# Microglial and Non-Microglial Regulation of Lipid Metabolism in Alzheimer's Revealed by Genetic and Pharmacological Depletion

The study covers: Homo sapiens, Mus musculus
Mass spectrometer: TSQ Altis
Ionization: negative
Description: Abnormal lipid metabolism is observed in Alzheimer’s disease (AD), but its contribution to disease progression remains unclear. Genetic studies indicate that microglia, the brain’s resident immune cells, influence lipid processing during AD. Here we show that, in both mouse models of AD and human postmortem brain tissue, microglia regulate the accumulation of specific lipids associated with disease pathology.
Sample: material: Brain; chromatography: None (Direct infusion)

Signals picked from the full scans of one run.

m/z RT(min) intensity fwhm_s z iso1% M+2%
608.7 0.76 7.7e4 10 - - -
800.5 0.76 6.8e4 11 - - -
665.4 0.76 5.9e4 18 - - -
648.3 0.76 5.5e4 7 - - -
907.6 0.76 4.1e4 18 1 86 -
970.5 0.76 3.9e4 5 - - -
862.0 0.76 3.2e4 6 - - -
636.0 0.76 3.1e4 3 - - -
821.5 0.78 9.9e4 16 - - -
714.9 0.78 6.5e4 14 - - -
771.8 0.78 6.3e4 10 - - -
673.1 0.78 6.1e4 12 - - -
636.4 0.78 5.7e4 6 - - -
613.9 0.78 5.7e4 12 - - -
655.4 0.78 4.8e4 4 - - -
891.4 0.78 4.7e4 14 - - -
978.7 0.78 4.3e4 10 1 61 -
616.4 0.78 4.1e4 5 - - -
896.1 0.78 3.4e4 11 - - -
997.9 0.78 3.0e4 3 - - -
783.3 0.79 7.8e4 8 - - -
953.1 0.79 6.0e4 4 - - -
900.4 0.79 5.9e4 4 - - -
609.1 0.79 5.2e4 13 - - -
627.4 0.79 4.7e4 5 - - -
952.1 0.79 4.4e4 3 - - -
719.3 0.80 8.1e4 24 - - -
704.2 0.80 6.1e4 11 - - -
626.6 0.80 6.0e4 12 - - -
668.7 0.80 5.8e4 14 - - -
647.5 0.80 5.1e4 5 - - -
692.7 0.80 4.7e4 5 - - -
682.1 0.80 4.3e4 5 - - -
943.6 0.80 4.0e4 9 - - -
956.0 0.80 3.1e4 7 - - -
995.9 0.80 2.4e4 10 - - -
657.7 0.82 6.2e4 7 - - -
912.2 0.82 4.8e4 6 - - -
942.8 0.82 3.9e4 3 - - -
917.9 0.82 3.9e4 8 - - -
837.4 0.83 1.2e5 11 - - -
853.0 0.83 6.1e4 11 - - -
655.0 0.83 5.6e4 6 - - -
653.5 0.83 5.4e4 5 - - -
805.1 0.83 4.9e4 7 - - -
648.8 0.83 4.3e4 4 - - -
971.0 0.83 3.5e4 4 - - -
716.2 0.84 8.0e4 5 - - -
689.3 0.84 5.6e4 9 - - -
692.3 0.84 4.9e4 9 - - -
924.2 0.84 4.9e4 8 - - -
669.6 0.84 4.7e4 4 - - -
871.4 0.84 4.6e4 6 - - -
944.0 0.84 4.1e4 8 1 85 -
916.1 0.84 3.3e4 6 - - -
732.0 0.86 6.2e4 3 - - -
725.7 0.86 6.1e4 10 - - -
876.9 0.86 5.8e4 4 - - -
625.3 0.86 5.2e4 7 - - -
655.8 0.86 4.3e4 5 - - -
644.1 0.86 4.3e4 22 - - -
995.1 0.86 4.2e4 10 - - -
895.2 0.86 4.2e4 6 - - -
982.3 0.86 3.8e4 9 - - -
888.1 0.87 7.2e4 12 - - -
719.9 0.87 6.5e4 4 - - -
632.3 0.87 5.9e4 13 - - -
643.2 0.87 5.5e4 12 - - -
623.8 0.87 4.9e4 5 - - -
958.9 0.87 3.0e4 6 - - -
642.4 0.88 6.0e4 5 - - -
917.4 0.88 5.2e4 14 - - -
613.5 0.88 4.8e4 8 - - -
923.3 0.88 4.4e4 12 - - -
990.2 0.88 4.4e4 13 - - -
892.0 0.88 4.2e4 6 - - -
982.9 0.88 3.2e4 5 - - -
757.0 0.90 7.3e4 12 - - -
620.2 0.90 5.9e4 7 - - -
843.3 0.90 4.6e4 6 - - -
656.3 0.90 4.1e4 5 - - -
970.1 0.90 3.6e4 7 - - -
602.1 0.91 9.0e4 6 - - -
610.8 0.91 6.4e4 13 - - -
850.9 0.91 5.9e4 5 - - -
612.6 0.91 4.4e4 11 - - -
921.9 0.91 3.8e4 9 - - -
707.6 0.91 2.6e4 4 - - -
824.8 0.92 6.8e4 5 - - -
691.4 0.92 5.0e4 7 - - -
908.6 0.94 5.3e4 5 - - -
